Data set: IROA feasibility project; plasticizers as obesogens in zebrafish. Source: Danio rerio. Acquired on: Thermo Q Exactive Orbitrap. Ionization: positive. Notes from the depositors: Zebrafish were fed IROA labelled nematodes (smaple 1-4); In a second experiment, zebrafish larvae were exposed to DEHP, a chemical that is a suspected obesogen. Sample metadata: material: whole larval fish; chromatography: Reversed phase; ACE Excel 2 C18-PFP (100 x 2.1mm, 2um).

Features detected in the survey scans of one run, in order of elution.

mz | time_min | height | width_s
349.112 | 11.46 | 8.2e4 | 3
150.525 | 11.46 | 8.1e4 | 2
304.141 | 11.46 | 7.2e4 | 2
261.087 | 11.46 | 4.6e4 | 2
631.276 | 11.46 | 2.7e5 | 2
132.081 | 11.46 | 2.6e5 | 2
142.539 | 11.46 | 2.3e5 | 2
246.065 | 11.46 | 2.0e5 | 2
271.068 | 11.46 | 1.1e5 | 2
203.081 | 11.46 | 8.9e4 | 2
108.536 | 11.46 | 7.2e4 | 3
143.072 | 11.46 | 5.8e4 | 2
609.292 | 11.46 | 4.7e4 | 2
261.159 | 11.46 | 4.6e4 | 2
111.541 | 11.46 | 3.6e5 | 5
336.192 | 11.46 | 2.0e5 | 2
268.060 | 11.46 | 1.4e5 | 2
117.057 | 11.46 | 1.4e5 | 2
171.038 | 11.46 | 7.5e4 | 2
647.241 | 11.46 | 5.9e4 | 2
224.070 | 11.46 | 5.6e4 | 2
350.206 | 11.47 | 3.7e5 | 2
674.507 | 11.47 | 6.6e4 | 3
185.627 | 11.47 | 5.8e4 | 86
88.023 | 11.47 | 2.3e5 | 17
384.122 | 11.47 | 9.8e4 | 3
113.036 | 11.47 | 8.5e4 | 3
424.327 | 11.48 | 1.6e5 | 5
154.539 | 11.48 | 5.3e4 | 2
369.188 | 11.48 | 5.4e4 | 2
407.298 | 11.48 | 5.2e4 | 5
429.282 | 11.49 | 6.2e4 | 5
102.060 | 11.50 | 7.5e4 | 12
102.005 | 11.50 | 6.5e4 | 5
301.074 | 11.51 | 3.8e5 | 2
73.532 | 11.51 | 5.4e4 | 1
103.037 | 11.51 | 5.3e4 | 43
102.007 | 11.52 | 7.3e4 | 22
83.517 | 11.52 | 5.4e4 | 6
245.174 | 11.53 | 1.4e5 | 2
227.164 | 11.53 | 6.5e4 | 2
251.127 | 11.53 | 4.7e4 | 3
151.075 | 11.54 | 1.7e5 | 4
82.022 | 11.54 | 1.4e5 | 13
195.137 | 11.54 | 7.1e4 | 3
83.517 | 11.55 | 5.2e4 | 7
343.295 | 11.57 | 1.0e5 | 3
169.159 | 11.58 | 7.9e4 | 11
376.201 | 11.58 | 2.9e5 | 3
90.548 | 11.58 | 4.9e4 | 15
229.143 | 11.60 | 1.0e5 | 3
111.522 | 11.60 | 6.0e4 | 138
186.019 | 11.60 | 4.8e4 | 60
79.018 | 11.60 | 2.4e5 | 2
272.221 | 11.61 | 4.7e4 | 2
91.524 | 11.61 | 6.2e4 | 45
73.532 | 11.61 | 5.2e4 | 10
79.018 | 11.62 | 2.4e5 | 2
137.132 | 11.63 | 1.5e5 | 3
145.122 | 11.64 | 7.1e4 | 3
289.236 | 11.64 | 8.2e4 | 3
73.065 | 11.64 | 5.1e4 | 3
295.227 | 11.65 | 3.5e5 | 3
169.122 | 11.65 | 5.8e4 | 8
353.228 | 11.66 | 3.3e5 | 4
255.158 | 11.66 | 1.3e5 | 3
185.114 | 11.66 | 6.3e4 | 65
272.185 | 11.66 | 5.0e4 | 2
313.236 | 11.67 | 2.6e5 | 4
95.044 | 11.67 | 9.2e4 | 66
205.614 | 11.67 | 2.3e5 | 4
113.059 | 11.68 | 7.9e4 | 3
348.201 | 11.69 | 1.6e5 | 2
353.156 | 11.69 | 1.1e5 | 2
89.507 | 11.69 | 9.9e4 | 2
225.148 | 11.69 | 1.6e5 | 2
89.507 | 11.71 | 1.0e5 | 1
82.022 | 11.71 | 1.2e5 | 9
102.008 | 11.71 | 5.5e4 | 6
73.532 | 11.71 | 5.1e4 | 4
89.507 | 11.72 | 9.2e4 | 1
83.517 | 11.74 | 4.6e4 | 4
155.106 | 11.74 | 1.4e5 | 3
157.122 | 11.74 | 6.7e4 | 4
109.101 | 11.74 | 6.0e4 | 4
102.062 | 11.75 | 7.0e4 | 17
247.130 | 11.75 | 4.7e4 | 3
89.507 | 11.76 | 1.1e5 | 2
90.507 | 11.76 | 5.7e4 | 5
295.190 | 11.78 | 8.5e4 | 3
213.148 | 11.79 | 1.2e5 | 3
90.506 | 11.79 | 6.2e4 | 5
73.532 | 11.79 | 5.0e4 | 2
82.022 | 11.80 | 1.1e5 | 1
83.517 | 11.81 | 4.8e4 | 26
88.023 | 11.81 | 1.4e5 | 18
113.060 | 11.81 | 1.1e5 | 3
304.175 | 11.81 | 9.8e4 | 2
837.257 | 11.81 | 4.6e4 | 3
309.130 | 11.81 | 1.6e5 | 3
89.507 | 11.84 | 1.1e5 | 3
90.507 | 11.84 | 5.9e4 | 45
172.169 | 11.85 | 7.4e4 | 2
73.532 | 11.85 | 5.2e4 | 15
89.507 | 11.86 | 1.0e5 | 3
317.150 | 11.87 | 1.2e5 | 3
82.022 | 11.88 | 1.2e5 | 9
209.154 | 11.88 | 1.2e5 | 3
261.087 | 11.88 | 4.7e4 | 3
188.062 | 11.90 | 7.2e4 | 3
309.169 | 11.91 | 4.6e4 | 3
482.370 | 11.92 | 2.1e5 | 5
465.340 | 11.92 | 5.6e4 | 5
186.185 | 11.93 | 5.9e4 | 3
171.138 | 11.93 | 1.4e5 | 4
134.045 | 11.96 | 4.6e4 | 3
139.111 | 11.97 | 1.0e5 | 3
157.122 | 11.97 | 1.3e5 | 3
169.159 | 11.98 | 8.4e4 | 3
102.007 | 12.00 | 5.8e4 | 16
82.022 | 12.01 | 1.0e5 | 16
229.179 | 12.01 | 5.4e4 | 2
89.507 | 12.01 | 9.5e4 | 3
255.158 | 12.02 | 7.3e4 | 2
293.174 | 12.02 | 6.0e4 | 2
259.190 | 12.02 | 6.3e4 | 2
367.332 | 12.04 | 7.4e4 | 3
89.507 | 12.06 | 9.5e4 | 1
172.169 | 12.06 | 1.5e5 | 3
88.023 | 12.08 | 1.2e5 | 4
89.507 | 12.08 | 9.0e4 | 4
185.153 | 12.09 | 5.6e4 | 6
209.190 | 12.10 | 7.8e4 | 5
183.138 | 12.10 | 5.0e4 | 8
219.138 | 12.11 | 8.2e4 | 3
181.086 | 12.11 | 8.0e4 | 3
199.093 | 12.12 | 1.0e5 | 2
219.606 | 12.12 | 9.7e4 | 3
262.143 | 12.12 | 3.6e5 | 2
203.107 | 12.12 | 2.4e5 | 3
161.096 | 12.12 | 8.6e4 | 3
328.211 | 12.13 | 7.5e4 | 3
89.507 | 12.14 | 8.9e4 | 3
88.023 | 12.15 | 1.2e5 | 9
79.018 | 12.15 | 2.2e5 | 2
333.166 | 12.18 | 1.8e5 | 3
216.096 | 12.18 | 7.7e4 | 2
293.174 | 12.18 | 5.0e4 | 6
209.154 | 12.20 | 2.4e5 | 4
153.127 | 12.20 | 5.7e4 | 4
92.522 | 12.20 | 1.3e5 | 23
317.279 | 12.20 | 5.4e4 | 3
102.007 | 12.21 | 4.7e4 | 3
135.080 | 12.22 | 1.0e5 | 6
309.169 | 12.22 | 9.2e4 | 3
88.023 | 12.24 | 1.2e5 | 5
227.200 | 12.24 | 7.4e4 | 2
79.018 | 12.24 | 2.2e5 | 6
285.205 | 12.24 | 6.2e4 | 5
102.062 | 12.24 | 5.0e4 | 19
89.507 | 12.25 | 8.4e4 | 5
82.022 | 12.26 | 9.0e4 | 3
295.189 | 12.30 | 6.6e4 | 3
82.022 | 12.30 | 7.9e4 | 36
523.385 | 12.30 | 4.8e4 | 5
79.018 | 12.31 | 2.0e5 | 3
540.411 | 12.31 | 1.6e5 | 5
318.300 | 12.31 | 1.1e5 | 3
89.506 | 12.32 | 8.5e4 | 1
391.306 | 12.34 | 6.2e4 | 2
413.289 | 12.35 | 1.0e5 | 2
89.507 | 12.35 | 8.5e4 | 2
373.294 | 12.35 | 6.6e4 | 3
171.138 | 12.35 | 2.3e5 | 6
277.177 | 12.36 | 5.9e4 | 5
255.195 | 12.36 | 6.0e4 | 4
183.174 | 12.36 | 5.9e4 | 11
111.117 | 12.37 | 1.6e5 | 3
331.002 | 12.37 | 8.2e4 | 3
327.006 | 12.38 | 2.5e5 | 3
88.023 | 12.38 | 1.3e5 | 5
350.987 | 12.38 | 6.1e4 | 3
239.162 | 12.38 | 5.1e4 | 3
290.268 | 12.38 | 6.7e4 | 3
348.988 | 12.38 | 6.3e4 | 3
79.018 | 12.39 | 2.0e5 | 1
186.221 | 12.39 | 1.8e5 | 3
245.077 | 12.42 | 3.1e5 | 3
79.018 | 12.42 | 1.9e5 | 5
149.023 | 12.42 | 1.8e5 | 3
103.075 | 12.42 | 4.7e4 | 3
359.238 | 12.43 | 1.2e5 | 3
163.132 | 12.43 | 1.4e5 | 4
89.507 | 12.44 | 7.1e4 | 2
191.143 | 12.46 | 2.2e5 | 3
213.148 | 12.46 | 1.3e5 | 3
195.138 | 12.47 | 7.7e4 | 3
89.507 | 12.49 | 7.4e4 | 3
273.206 | 12.50 | 4.6e4 | 2
376.201 | 12.50 | 1.9e5 | 3
311.185 | 12.51 | 1.4e5 | 3
288.253 | 12.51 | 5.3e4 | 2
89.507 | 12.52 | 7.1e4 | 1
84.064 | 12.53 | 1.3e5 | 23
407.302 | 12.54 | 3.7e5 | 3
414.214 | 12.54 | 1.7e5 | 2
773.496 | 12.54 | 9.6e4 | 2
768.533 | 12.54 | 9.6e4 | 2
434.311 | 12.54 | 9.3e4 | 2
419.302 | 12.54 | 9.1e4 | 2
751.512 | 12.54 | 5.5e4 | 2
228.120 | 12.55 | 2.6e5 | 2
79.018 | 12.55 | 2.2e5 | 4
88.023 | 12.55 | 1.6e5 | 24
82.537 | 12.55 | 1.5e5 | 11
108.536 | 12.55 | 4.9e4 | 5
476.323 | 12.55 | 4.6e4 | 2
89.507 | 12.56 | 7.0e4 | 2
243.194 | 12.57 | 5.0e4 | 3
200.201 | 12.57 | 1.9e5 | 5
104.107 | 12.58 | 5.4e4 | 4
111.117 | 12.58 | 4.0e5 | 3
193.122 | 12.58 | 1.4e5 | 3
217.180 | 12.58 | 1.1e5 | 3
90.507 | 12.59 | 4.6e4 | 2
92.522 | 12.59 | 8.9e4 | 24
79.018 | 12.60 | 1.7e5 | 2
244.262 | 12.61 | 1.3e5 | 3
181.122 | 12.61 | 1.2e5 | 3
241.142 | 12.61 | 8.7e4 | 3
89.507 | 12.61 | 7.2e4 | 5
79.018 | 12.62 | 1.7e5 | 2
257.210 | 12.63 | 6.4e4 | 3
279.192 | 12.64 | 5.9e4 | 4
202.086 | 12.64 | 9.4e4 | 3
263.102 | 12.65 | 3.6e5 | 3
357.120 | 12.65 | 4.8e4 | 2
364.223 | 12.65 | 4.8e4 | 2
598.449 | 12.65 | 8.4e4 | 5
272.257 | 12.66 | 2.3e5 | 3
85.101 | 12.66 | 6.5e4 | 3
79.018 | 12.67 | 1.7e5 | 5
295.191 | 12.68 | 3.2e5 | 2
330.227 | 12.68 | 7.8e4 | 3
239.127 | 12.68 | 5.1e4 | 2
335.183 | 12.68 | 4.9e4 | 2
335.218 | 12.69 | 1.2e5 | 4
217.104 | 12.69 | 5.3e4 | 3
313.236 | 12.69 | 7.5e4 | 4
288.289 | 12.70 | 8.6e4 | 3
89.507 | 12.70 | 6.6e4 | 2
302.135 | 12.70 | 3.0e5 | 3
120.081 | 12.70 | 1.3e5 | 3
219.195 | 12.72 | 9.6e4 | 3
299.257 | 12.72 | 8.2e4 | 2
236.222 | 12.72 | 6.4e4 | 3
79.018 | 12.74 | 1.5e5 | 2
88.076 | 12.74 | 1.2e5 | 41
90.507 | 12.74 | 5.0e4 | 7
82.537 | 12.75 | 1.3e5 | 7
200.237 | 12.76 | 5.4e4 | 3
186.185 | 12.77 | 6.2e4 | 3
208.099 | 12.77 | 3.9e5 | 2
225.148 | 12.77 | 7.9e4 | 3
196.591 | 12.77 | 7.7e4 | 2
110.522 | 12.77 | 5.6e4 | 21
339.153 | 12.77 | 5.2e4 | 2
437.193 | 12.78 | 2.3e5 | 3
415.212 | 12.78 | 1.1e5 | 3
432.237 | 12.78 | 6.8e4 | 3
453.167 | 12.78 | 5.7e4 | 3
299.257 | 12.79 | 1.3e5 | 3
339.250 | 12.79 | 6.3e4 | 3
197.153 | 12.79 | 5.7e4 | 7
281.247 | 12.79 | 1.4e5 | 3
171.138 | 12.79 | 1.2e5 | 3
153.127 | 12.79 | 7.1e4 | 3
223.063 | 12.80 | 1.7e5 | 3
332.119 | 12.80 | 1.2e5 | 3
197.537 | 12.80 | 1.1e5 | 3
297.081 | 12.80 | 2.1e5 | 3
315.092 | 12.80 | 6.3e4 | 3
367.172 | 12.80 | 4.6e4 | 3
79.018 | 12.81 | 1.5e5 | 2
219.174 | 12.81 | 1.3e5 | 2
183.174 | 12.83 | 5.2e4 | 9
90.507 | 12.83 | 4.6e4 | 4
759.569 | 12.86 | 9.3e4 | 28
89.507 | 12.86 | 6.2e4 | 7
227.200 | 12.87 | 1.8e5 | 3
249.182 | 12.87 | 1.4e5 | 3
227.128 | 12.88 | 1.3e5 | 3
227.164 | 12.88 | 1.3e5 | 3
200.201 | 12.88 | 1.2e5 | 3
249.109 | 12.88 | 9.2e4 | 3
209.154 | 12.89 | 4.8e4 | 3
251.164 | 12.91 | 2.7e5 | 3
82.537 | 12.91 | 1.1e5 | 36
253.140 | 12.91 | 6.0e4 | 2
288.289 | 12.91 | 5.9e4 | 3
231.158 | 12.91 | 5.9e4 | 3
79.018 | 12.92 | 1.6e5 | 2
299.219 | 12.92 | 1.2e5 | 3
277.237 | 12.92 | 1.1e5 | 3
294.263 | 12.92 | 1.0e5 | 3
323.220 | 12.94 | 7.6e4 | 7
82.022 | 12.94 | 5.1e4 | 19
528.412 | 12.94 | 5.4e4 | 5
258.279 | 12.96 | 1.6e5 | 3
265.179 | 12.96 | 9.2e4 | 3
339.250 | 12.97 | 3.1e5 | 3
317.268 | 12.97 | 2.3e5 | 3
219.138 | 12.97 | 1.3e5 | 3
334.294 | 12.97 | 1.1e5 | 3
185.153 | 12.97 | 8.9e4 | 7
263.237 | 12.97 | 6.0e4 | 3
484.383 | 12.98 | 9.3e4 | 5
79.018 | 12.98 | 1.3e5 | 2
233.210 | 12.98 | 2.8e5 | 2
250.238 | 12.98 | 7.8e4 | 2
127.111 | 12.99 | 4.7e4 | 3
241.107 | 13.00 | 8.4e4 | 2
215.163 | 13.00 | 5.6e4 | 3
233.190 | 13.01 | 1.2e5 | 3
227.200 | 13.02 | 8.2e4 | 3
440.358 | 13.02 | 1.6e5 | 9
256.263 | 13.03 | 5.0e4 | 4
378.212 | 13.03 | 5.0e4 | 3
568.339 | 13.03 | 4.8e4 | 3
104.107 | 13.04 | 7.9e4 | 3
79.018 | 13.04 | 1.4e5 | 4
89.507 | 13.04 | 6.0e4 | 2
259.189 | 13.05 | 3.8e5 | 2
223.169 | 13.05 | 5.1e4 | 35
70.013 | 13.05 | 1.4e5 | 11
281.173 | 13.05 | 6.0e4 | 3
89.507 | 13.06 | 6.7e4 | 5
307.188 | 13.07 | 5.5e4 | 27
396.332 | 13.07 | 2.1e5 | 5
79.018 | 13.07 | 1.3e5 | 3
401.287 | 13.07 | 8.2e4 | 5
197.190 | 13.08 | 6.8e4 | 11
379.305 | 13.08 | 5.0e4 | 5
90.507 | 13.09 | 4.8e4 | 20
110.522 | 13.10 | 4.9e4 | 48
252.196 | 13.10 | 4.6e4 | 3
179.106 | 13.11 | 2.7e5 | 3
79.018 | 13.11 | 1.1e5 | 1
352.304 | 13.12 | 2.5e5 | 6
335.278 | 13.13 | 1.4e5 | 6
357.261 | 13.13 | 1.2e5 | 6
79.018 | 13.13 | 1.2e5 | 1
213.185 | 13.13 | 5.2e4 | 5
196.151 | 13.14 | 3.9e5 | 3
317.172 | 13.14 | 1.7e5 | 3
217.122 | 13.14 | 1.2e5 | 5
295.191 | 13.15 | 3.1e5 | 3
214.253 | 13.15 | 1.2e5 | 4
197.154 | 13.16 | 1.8e5 | 3
79.018 | 13.16 | 1.2e5 | 1
484.385 | 13.16 | 5.9e4 | 3
308.279 | 13.16 | 2.2e5 | 6
313.234 | 13.17 | 2.1e5 | 9
291.252 | 13.17 | 1.8e5 | 5
89.507 | 13.20 | 5.6e4 | 4
79.018 | 13.20 | 1.2e5 | 3
221.117 | 13.20 | 5.8e4 | 3
163.075 | 13.20 | 6.4e4 | 3
105.033 | 13.20 | 4.7e4 | 3
440.358 | 13.21 | 8.1e4 | 3
89.507 | 13.21 | 5.6e4 | 7
253.179 | 13.22 | 6.8e4 | 3
269.209 | 13.24 | 1.9e5 | 6
247.226 | 13.24 | 1.2e5 | 5
205.122 | 13.24 | 8.7e4 | 2
88.076 | 13.25 | 1.1e5 | 3
107.049 | 13.25 | 9.6e4 | 2
149.059 | 13.25 | 8.5e4 | 3
90.507 | 13.25 | 4.7e4 | 10
230.247 | 13.26 | 1.4e5 | 4
396.332 | 13.26 | 1.2e5 | 3
115.075 | 13.26 | 5.1e4 | 3
401.287 | 13.26 | 4.7e4 | 3
193.123 | 13.28 | 4.8e4 | 3
88.076 | 13.28 | 1.2e5 | 7
259.189 | 13.30 | 6.9e4 | 3
79.018 | 13.30 | 1.0e5 | 5
352.304 | 13.32 | 1.3e5 | 4
335.278 | 13.32 | 7.7e4 | 4
357.261 | 13.32 | 6.9e4 | 3
129.070 | 13.34 | 4.9e4 | 2
90.977 | 13.35 | 9.2e4 | 177
88.023 | 13.35 | 7.2e4 | 44
221.117 | 13.35 | 9.9e4 | 3
193.123 | 13.35 | 5.4e4 | 3
89.506 | 13.35 | 4.8e4 | 3
378.212 | 13.36 | 6.9e4 | 3
383.167 | 13.36 | 1.8e5 | 3
308.279 | 13.37 | 1.3e5 | 4
313.234 | 13.37 | 1.3e5 | 4
